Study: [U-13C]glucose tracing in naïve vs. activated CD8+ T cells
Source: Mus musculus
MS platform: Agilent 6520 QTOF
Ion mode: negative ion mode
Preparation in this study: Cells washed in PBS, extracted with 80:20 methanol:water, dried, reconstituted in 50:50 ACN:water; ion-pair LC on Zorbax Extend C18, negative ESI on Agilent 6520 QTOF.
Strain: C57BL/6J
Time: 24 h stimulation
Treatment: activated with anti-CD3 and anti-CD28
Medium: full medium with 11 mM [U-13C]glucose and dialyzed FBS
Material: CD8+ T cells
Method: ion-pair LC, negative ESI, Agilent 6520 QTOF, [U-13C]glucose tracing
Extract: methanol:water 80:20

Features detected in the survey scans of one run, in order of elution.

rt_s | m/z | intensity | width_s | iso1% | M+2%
147 | 351.006 | 1.8e3 | 9 | - | -
147 | 325.009 | 1.4e3 | 2 | - | -
147 | 345.003 | 1.3e3 | 6 | - | -
147 | 317.004 | 1.3e3 | 16 | - | -
147 | 421.018 | 1.2e3 | 6 | - | -
147 | 319.007 | 1.8e3 | 12 | - | -
147 | 333.008 | 1.5e3 | 15 | - | -
147 | 268.999 | 1.8e3 | 12 | - | -
147 | 327.002 | 1.6e3 | 6 | - | -
147 | 401.014 | 1.5e3 | 15 | - | -
147 | 313.004 | 1.3e3 | 3 | - | -
147 | 471.013 | 1.2e3 | 7 | - | -
147 | 315.010 | 1.2e3 | 2 | - | -
147 | 403.014 | 1.4e3 | 7 | - | -
147 | 413.013 | 1.3e3 | 24 | - | -
148 | 218.993 | 1.5e3 | 12 | - | -
148 | 385.010 | 1.4e3 | 17 | - | -
148 | 287.006 | 1.4e3 | 4 | - | -
148 | 367.010 | 1.3e3 | 9 | - | -
148 | 335.005 | 1.2e3 | 3 | - | -
148 | 146.967 | 1.2e3 | 2 | - | -
148 | 223.018 | 1.2e3 | 1 | - | -
148 | 433.016 | 1.3e3 | 29 | - | -
148 | 415.017 | 1.2e3 | 9 | - | -
149 | 230.997 | 1.2e3 | 8 | - | -
149 | 393.010 | 1.5e3 | 3 | - | -
149 | 397.004 | 1.3e3 | 2 | - | -
149 | 355.013 | 2.1e3 | 35 | - | -
149 | 321.007 | 1.7e3 | 4 | - | -
149 | 335.002 | 1.2e3 | 2 | - | -
149 | 289.008 | 1.5e3 | 19 | - | -
150 | 419.014 | 1.5e3 | 6 | - | -
150 | 413.011 | 1.2e3 | 10 | - | -
150 | 353.008 | 1.2e3 | 9 | - | -
150 | 377.010 | 1.2e3 | 8 | - | -
150 | 264.999 | 1.6e3 | 18 | - | -
150 | 371.011 | 1.2e3 | 19 | - | -
151 | 385.013 | 1.2e3 | 3 | - | -
151 | 256.996 | 1.2e3 | 2 | - | -
151 | 343.008 | 1.8e3 | 2 | - | -
